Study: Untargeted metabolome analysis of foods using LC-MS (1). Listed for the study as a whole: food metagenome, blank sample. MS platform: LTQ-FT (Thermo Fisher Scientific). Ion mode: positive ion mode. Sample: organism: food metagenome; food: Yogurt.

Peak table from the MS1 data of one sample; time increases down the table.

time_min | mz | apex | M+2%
35.66 | 318.203 | 1.2e5 | -
35.66 | 687.759 | 1.1e5 | -
35.66 | 1013.760 | 1.1e5 | -
35.66 | 331.703 | 7.1e4 | -
35.66 | 1095.247 | 6.6e4 | -
35.66 | 572.968 | 6.1e4 | -
35.69 | 699.348 | 2.1e5 | -
35.69 | 687.359 | 1.5e5 | -
35.69 | 565.788 | 1.2e5 | -
35.69 | 700.077 | 8.2e4 | -
35.69 | 687.960 | 7.2e4 | -
35.69 | 976.999 | 6.8e4 | -
35.69 | 932.788 | 6.5e4 | -
35.72 | 699.599 | 2.7e5 | -
35.72 | 687.560 | 1.5e5 | -
35.72 | 566.039 | 1.5e5 | -
35.72 | 613.787 | 7.5e4 | -
35.72 | 651.343 | 6.2e4 | -
35.75 | 698.412 | 6.1e4 | -
35.77 | 587.337 | 2.7e5 | -
35.77 | 246.170 | 1.3e5 | -
35.77 | 812.456 | 7.0e4 | -
35.77 | 600.305 | 6.7e4 | -
35.77 | 731.402 | 6.6e4 | -
35.77 | 726.786 | 6.4e4 | -
35.80 | 932.460 | 3.0e5 | -
35.80 | 699.327 | 9.5e4 | -
35.83 | 603.834 | 1.2e5 | -
35.83 | 1242.640 | 6.7e4 | -
35.86 | 895.428 | 6.5e4 | -
35.86 | 660.075 | 6.2e4 | -
35.89 | 641.341 | 2.7e5 | -
35.89 | 1193.628 | 1.7e5 | -
35.89 | 659.327 | 1.1e5 | -
35.89 | 699.827 | 9.4e4 | -
35.89 | 801.677 | 8.6e4 | -
35.89 | 534.953 | 6.9e4 | -
35.91 | 641.743 | 1.6e5 | -
35.91 | 659.577 | 1.6e5 | -
35.91 | 1060.031 | 1.5e5 | -
35.91 | 641.141 | 1.3e5 | -
35.91 | 699.577 | 1.1e5 | -
35.91 | 801.427 | 9.7e4 | -
35.91 | 800.908 | 8.2e4 | -
35.91 | 534.452 | 7.7e4 | -
35.91 | 716.976 | 6.8e4 | -
35.94 | 641.542 | 2.4e5 | -
35.94 | 623.319 | 2.2e5 | -
35.94 | 1059.779 | 1.1e5 | -
35.94 | 829.755 | 9.5e4 | -
35.94 | 498.455 | 6.1e4 | -
35.97 | 641.942 | 8.5e4 | -
35.97 | 534.619 | 8.3e4 | -
35.97 | 557.279 | 6.7e4 | -
35.97 | 680.882 | 6.4e4 | -
36.00 | 246.170 | 2.2e5 | -
36.00 | 552.813 | 8.2e4 | -
36.00 | 623.312 | 7.8e4 | -
36.00 | 843.069 | 6.2e4 | -
36.03 | 888.964 | 1.8e5 | -
36.05 | 524.463 | 3.2e5 | -
36.05 | 873.435 | 2.5e5 | -
36.05 | 525.065 | 2.0e5 | -
36.05 | 613.775 | 7.4e4 | -
36.08 | 539.071 | 1.1e5 | -
36.08 | 673.838 | 9.9e4 | -
36.08 | 737.350 | 9.7e4 | -
36.08 | 873.685 | 8.8e4 | -
36.08 | 538.670 | 8.1e4 | -
36.08 | 525.265 | 7.9e4 | -
36.11 | 673.337 | 2.5e5 | -
36.11 | 673.085 | 1.5e5 | -
36.11 | 873.937 | 1.1e5 | -
36.11 | 538.871 | 9.4e4 | -
36.11 | 673.835 | 9.0e4 | -
36.14 | 1010.510 | 1.6e5 | -
36.14 | 1033.591 | 7.7e4 | -
36.19 | 969.245 | 1.9e5 | -
36.19 | 958.820 | 8.0e4 | -
36.22 | 719.867 | 2.7e5 | -
36.22 | 719.366 | 1.8e5 | -
36.22 | 968.995 | 1.8e5 | -
36.22 | 968.744 | 9.2e4 | -
36.22 | 582.327 | 6.7e4 | -
36.25 | 710.864 | 2.6e5 | -
36.25 | 720.118 | 1.4e5 | -
36.25 | 1170.067 | 1.3e5 | -
36.28 | 1403.703 | 2.2e5 | 34
36.28 | 936.185 | 2.0e5 | -
36.28 | 702.325 | 1.3e5 | -
36.28 | 702.303 | 9.9e4 | -
36.28 | 1169.065 | 8.7e4 | -
36.28 | 702.615 | 6.0e4 | -
36.30 | 969.497 | 1.3e5 | -
36.30 | 753.970 | 1.2e5 | -
36.30 | 451.245 | 1.1e5 | -
36.30 | 915.462 | 1.1e5 | -
36.30 | 952.473 | 9.5e4 | -
36.30 | 969.747 | 9.3e4 | -
36.30 | 690.521 | 9.0e4 | -
36.30 | 613.797 | 8.4e4 | -
36.30 | 583.305 | 7.5e4 | -
36.30 | 583.556 | 7.4e4 | -
36.30 | 935.849 | 6.4e4 | -
36.30 | 789.161 | 6.2e4 | -
36.33 | 915.713 | 1.9e5 | -
36.33 | 743.186 | 1.5e5 | -
36.33 | 864.436 | 1.4e5 | -
36.33 | 742.986 | 1.1e5 | -
36.33 | 743.387 | 1.1e5 | -
36.33 | 742.786 | 8.7e4 | -
36.33 | 753.769 | 8.0e4 | -
36.33 | 958.822 | 6.7e4 | -
36.33 | 601.802 | 6.6e4 | -
36.35 | 736.357 | 3.0e5 | -
36.35 | 1169.566 | 2.4e5 | -
36.35 | 1092.792 | 2.3e5 | -
36.35 | 1169.316 | 2.0e5 | -
36.35 | 1092.541 | 1.9e5 | -
36.35 | 1093.293 | 1.4e5 | -
36.35 | 928.184 | 1.4e5 | -
36.35 | 1148.532 | 1.3e5 | -
36.35 | 564.480 | 1.3e5 | -
36.35 | 552.770 | 1.2e5 | -
36.35 | 552.519 | 9.6e4 | -
36.35 | 565.080 | 8.2e4 | -
36.38 | 1082.639 | 2.6e5 | 13
36.38 | 705.599 | 2.5e5 | -
36.38 | 1237.309 | 2.3e5 | -
36.38 | 746.387 | 1.8e5 | -
36.38 | 564.880 | 1.5e5 | -
36.38 | 564.680 | 1.4e5 | -
36.38 | 705.348 | 1.4e5 | -
36.38 | 562.310 | 9.0e4 | -
36.38 | 1133.808 | 8.4e4 | -
36.38 | 906.445 | 8.0e4 | -
36.38 | 727.389 | 7.2e4 | -
36.38 | 569.294 | 6.2e4 | -
36.41 | 707.864 | 1.7e5 | -
36.41 | 601.806 | 1.5e5 | -
36.41 | 601.555 | 1.3e5 | -
36.41 | 569.544 | 7.2e4 | -
36.41 | 613.778 | 7.1e4 | -
36.41 | 906.846 | 6.8e4 | -
36.41 | 1029.752 | 6.6e4 | -
36.44 | 1092.291 | 8.7e4 | -
36.44 | 906.245 | 6.7e4 | -
36.44 | 753.569 | 6.3e4 | -
36.46 | 1132.304 | 2.1e5 | -
36.46 | 906.647 | 8.0e4 | -
36.52 | 1282.744 | 2.3e5 | 25
36.52 | 428.251 | 1.3e5 | -
36.52 | 1246.343 | 6.8e4 | -
36.55 | 428.725 | 9.8e4 | -
36.55 | 641.892 | 8.5e4 | -
36.57 | 1246.594 | 8.1e4 | -
36.57 | 690.542 | 6.5e4 | -
36.60 | 856.445 | 2.1e5 | 13
36.60 | 860.701 | 1.7e5 | -
36.63 | 511.271 | 1.2e5 | -
36.63 | 823.692 | 1.2e5 | -
36.63 | 860.451 | 1.0e5 | -
36.63 | 428.725 | 9.6e4 | -
36.66 | 823.943 | 2.2e5 | -
36.66 | 511.522 | 1.9e5 | -
36.66 | 681.359 | 6.5e4 | -
36.68 | 824.193 | 2.6e5 | -
36.68 | 474.744 | 8.6e4 | -
36.71 | 525.721 | 1.2e5 | -
36.73 | 690.494 | 7.1e4 | -
36.73 | 719.367 | 6.0e4 | -
36.76 | 504.304 | 2.0e5 | -
36.76 | 946.428 | 1.8e5 | -
36.76 | 711.638 | 1.2e5 | -
36.76 | 490.752 | 6.1e4 | -
36.78 | 711.136 | 2.9e5 | -
36.78 | 544.031 | 2.7e5 | -
36.78 | 710.886 | 2.2e5 | -
36.78 | 725.040 | 1.2e5 | -
36.78 | 613.785 | 8.0e4 | -
36.78 | 690.506 | 7.7e4 | -
36.78 | 937.717 | 7.2e4 | -
36.78 | 789.146 | 6.2e4 | -
36.81 | 979.499 | 1.8e5 | -
36.81 | 997.431 | 9.2e4 | -
36.81 | 657.615 | 8.1e4 | -
36.81 | 591.303 | 6.8e4 | -
36.81 | 657.364 | 6.3e4 | -
36.83 | 698.841 | 2.1e5 | -
36.83 | 949.224 | 1.3e5 | -
36.83 | 690.523 | 7.8e4 | -
36.83 | 562.041 | 6.4e4 | -
36.86 | 948.723 | 3.2e5 | -
36.86 | 948.974 | 2.3e5 | -
36.86 | 521.273 | 1.3e5 | -
36.86 | 1105.566 | 9.7e4 | -
36.86 | 937.731 | 8.6e4 | -
36.86 | 859.444 | 6.9e4 | -
36.86 | 663.359 | 6.3e4 | -
36.89 | 591.319 | 3.1e5 | -
36.89 | 737.210 | 2.7e5 | -
36.89 | 884.451 | 2.6e5 | -
36.89 | 395.733 | 1.2e5 | -
36.89 | 884.251 | 1.2e5 | -
36.89 | 885.254 | 1.2e5 | -
36.89 | 737.041 | 1.1e5 | -
36.89 | 629.293 | 1.0e5 | -
36.89 | 1105.314 | 9.1e4 | -
36.89 | 668.826 | 7.3e4 | -
36.89 | 937.480 | 6.4e4 | -
36.92 | 485.789 | 2.2e5 | -
36.92 | 932.452 | 1.7e5 | -
36.92 | 885.053 | 1.6e5 | -
36.92 | 668.844 | 1.6e5 | -
36.92 | 1336.735 | 6.8e4 | 29
36.92 | 964.036 | 6.3e4 | -
36.92 | 448.764 | 6.2e4 | -
36.95 | 932.652 | 2.0e5 | -
36.95 | 482.235 | 1.8e5 | -
36.95 | 948.222 | 1.6e5 | -
36.95 | 933.053 | 1.3e5 | -
36.95 | 749.406 | 1.3e5 | -
36.95 | 932.252 | 8.3e4 | -
36.95 | 446.248 | 6.6e4 | -
36.98 | 1165.063 | 3.0e5 | -
36.98 | 932.852 | 1.9e5 | -
36.98 | 676.308 | 1.2e5 | -
36.98 | 680.351 | 7.1e4 | -
37.01 | 646.379 | 7.1e4 | -
37.01 | 962.462 | 6.5e4 | -
37.07 | 657.395 | 6.9e4 | -
37.07 | 598.102 | 6.8e4 | -
37.07 | 597.902 | 6.6e4 | -
37.10 | 438.598 | 2.1e5 | -
37.10 | 747.126 | 7.0e4 | -
37.13 | 689.850 | 1.3e5 | -
37.15 | 592.813 | 1.3e5 | -
37.15 | 690.102 | 9.7e4 | -
37.15 | 594.302 | 8.5e4 | -
37.15 | 689.600 | 7.0e4 | -
37.15 | 572.278 | 6.4e4 | -
37.18 | 844.185 | 6.7e4 | -
37.21 | 429.226 | 1.2e5 | -
37.21 | 594.051 | 6.4e4 | -
37.24 | 414.219 | 3.2e5 | -
37.24 | 724.110 | 9.1e4 | -
37.27 | 843.935 | 6.3e4 | -
37.30 | 462.764 | 2.5e5 | -
37.30 | 639.864 | 1.1e5 | -
37.30 | 469.256 | 7.0e4 | -
37.30 | 725.890 | 6.0e4 | -
37.37 | 587.961 | 7.7e4 | -
37.37 | 796.666 | 6.1e4 | -
37.43 | 674.085 | 2.4e5 | -
37.43 | 674.837 | 1.3e5 | -
37.49 | 726.072 | 1.9e5 | -
37.49 | 1095.552 | 6.7e4 | -
37.49 | 1093.788 | 6.2e4 | -
37.52 | 549.272 | 2.7e5 | -
37.52 | 1057.488 | 6.1e4 | -
37.55 | 718.422 | 1.0e5 | -
37.55 | 1096.033 | 6.1e4 | -
37.57 | 414.544 | 2.1e5 | -
37.57 | 802.405 | 7.4e4 | -
37.60 | 792.909 | 2.8e5 | -
37.60 | 935.489 | 2.4e5 | -
37.60 | 1110.467 | 1.4e5 | 19
37.60 | 621.314 | 1.3e5 | -
37.60 | 555.735 | 1.2e5 | -
37.60 | 936.242 | 1.1e5 | -
37.60 | 935.239 | 1.1e5 | -
37.60 | 756.224 | 7.6e4 | -
37.63 | 935.740 | 2.4e5 | -
37.63 | 801.804 | 1.2e5 | -
37.63 | 802.005 | 1.2e5 | -
37.63 | 781.436 | 1.1e5 | -
37.63 | 802.205 | 1.0e5 | -
37.63 | 907.469 | 8.3e4 | -
37.63 | 907.268 | 8.0e4 | -
37.63 | 781.686 | 6.4e4 | -
37.66 | 876.945 | 2.6e5 | -
37.66 | 876.694 | 2.3e5 | -
37.66 | 484.259 | 1.1e5 | -
37.66 | 591.815 | 1.1e5 | -
37.66 | 1002.257 | 7.5e4 | -
37.69 | 898.479 | 2.6e5 | -
37.69 | 876.444 | 1.1e5 | -
37.69 | 755.824 | 6.4e4 | -
37.72 | 1280.874 | 6.2e4 | -
37.74 | 1012.517 | 1.6e5 | -
37.74 | 945.751 | 6.4e4 | -
37.77 | 585.794 | 2.7e5 | -
37.77 | 1012.768 | 1.8e5 | -
37.77 | 1012.268 | 6.4e4 | -
37.80 | 1280.374 | 7.8e4 | -
37.82 | 533.740 | 9.5e4 | -
37.82 | 1013.270 | 9.5e4 | -
37.82 | 1066.475 | 8.9e4 | 17
37.82 | 712.338 | 6.7e4 | -
37.85 | 1172.573 | 2.0e5 | -
37.85 | 1172.322 | 1.6e5 | -
37.85 | 1173.074 | 1.2e5 | -
37.85 | 1096.052 | 7.4e4 | -
37.90 | 477.781 | 2.8e5 | -
37.90 | 534.314 | 2.5e5 | -
37.90 | 550.811 | 1.9e5 | -
37.90 | 1249.851 | 7.3e4 | -
37.90 | 690.523 | 6.3e4 | -
37.90 | 710.396 | 6.1e4 | -
37.93 | 1095.800 | 9.4e4 | -
37.93 | 737.154 | 8.3e4 | -
37.93 | 1249.601 | 7.5e4 | -
37.96 | 1135.814 | 2.8e5 | -
37.96 | 1135.563 | 2.3e5 | -
37.96 | 1136.315 | 1.7e5 | -
37.96 | 685.877 | 1.6e5 | -
37.96 | 1135.313 | 9.5e4 | -
37.96 | 1237.852 | 6.4e4 | -
37.96 | 613.779 | 6.4e4 | -
37.96 | 1227.303 | 6.2e4 | -
37.99 | 979.562 | 7.9e4 | -
37.99 | 690.509 | 6.9e4 | -
38.02 | 659.328 | 2.0e5 | -
38.02 | 613.790 | 6.6e4 | -
38.05 | 978.762 | 1.9e5 | -
38.05 | 1237.352 | 1.1e5 | -
38.05 | 1237.100 | 7.9e4 | -
38.05 | 827.820 | 7.8e4 | -
38.05 | 931.694 | 7.4e4 | -
38.05 | 931.444 | 7.2e4 | -
38.05 | 739.348 | 6.5e4 | -
38.05 | 990.082 | 6.1e4 | -
38.08 | 827.418 | 2.4e5 | -
38.08 | 827.619 | 2.1e5 | -
38.08 | 827.217 | 1.9e5 | -
38.08 | 1034.022 | 9.2e4 | -
38.08 | 979.263 | 9.0e4 | -
38.08 | 827.017 | 8.0e4 | -
38.08 | 1033.772 | 8.0e4 | -
38.11 | 978.510 | 1.8e5 | -
38.11 | 616.313 | 1.5e5 | -
38.11 | 978.260 | 8.6e4 | -
38.14 | 736.172 | 2.9e5 | -
38.14 | 920.215 | 2.4e5 | -
38.14 | 920.466 | 2.4e5 | -
38.14 | 919.965 | 9.1e4 | -
38.17 | 904.466 | 1.0e5 | -
38.23 | 798.607 | 2.1e5 | -
38.23 | 798.808 | 1.8e5 | -
38.23 | 798.407 | 1.6e5 | -
38.23 | 798.206 | 8.6e4 | -
38.23 | 997.758 | 7.1e4 | -
38.26 | 820.443 | 3.0e5 | 8
38.26 | 799.008 | 8.2e4 | -
38.26 | 998.007 | 8.0e4 | -
38.29 | 935.460 | 1.3e5 | -
38.32 | 935.660 | 8.6e4 | -
38.32 | 551.281 | 7.8e4 | -
38.34 | 1168.073 | 2.9e5 | -
38.34 | 734.706 | 2.3e5 | -
38.34 | 935.059 | 2.1e5 | -
38.34 | 935.259 | 1.7e5 | -
38.34 | 934.859 | 1.5e5 | -
38.34 | 551.532 | 9.3e4 | -
38.37 | 772.423 | 1.9e5 | -
38.37 | 942.183 | 1.7e5 | -
38.40 | 1007.229 | 2.5e5 | -
38.40 | 1001.469 | 7.0e4 | -
38.43 | 653.114 | 2.3e5 | -
38.43 | 510.286 | 1.8e5 | -
38.43 | 653.865 | 1.0e5 | -
38.43 | 870.484 | 8.4e4 | -
38.43 | 691.347 | 6.1e4 | -
38.47 | 978.566 | 2.4e5 | 12
38.50 | 489.785 | 1.5e5 | -
38.53 | 449.916 | 1.0e5 | -
38.56 | 575.854 | 1.4e5 | -
38.56 | 781.200 | 1.4e5 | -
38.56 | 993.576 | 1.1e5 | 12
38.56 | 497.291 | 7.7e4 | -
38.59 | 1018.232 | 1.1e5 | -
38.59 | 781.000 | 1.1e5 | -
38.59 | 1017.982 | 1.0e5 | -
38.59 | 781.401 | 9.7e4 | -
38.59 | 951.231 | 6.4e4 | -
38.62 | 951.482 | 9.5e4 | -
38.64 | 521.716 | 3.0e5 | -
38.64 | 777.185 | 2.6e5 | -
38.67 | 851.925 | 9.4e4 | -
38.70 | 573.289 | 3.0e5 | -
38.70 | 859.431 | 2.1e5 | -
38.75 | 780.927 | 2.1e5 | -
38.75 | 367.710 | 1.7e5 | -
38.75 | 869.475 | 7.6e4 | -
38.75 | 718.121 | 6.8e4 | -
38.86 | 600.847 | 1.1e5 | -
38.86 | 909.960 | 1.0e5 | -
38.86 | 661.332 | 7.6e4 | -
38.92 | 1017.982 | 8.8e4 | -
38.97 | 928.442 | 2.2e5 | 12
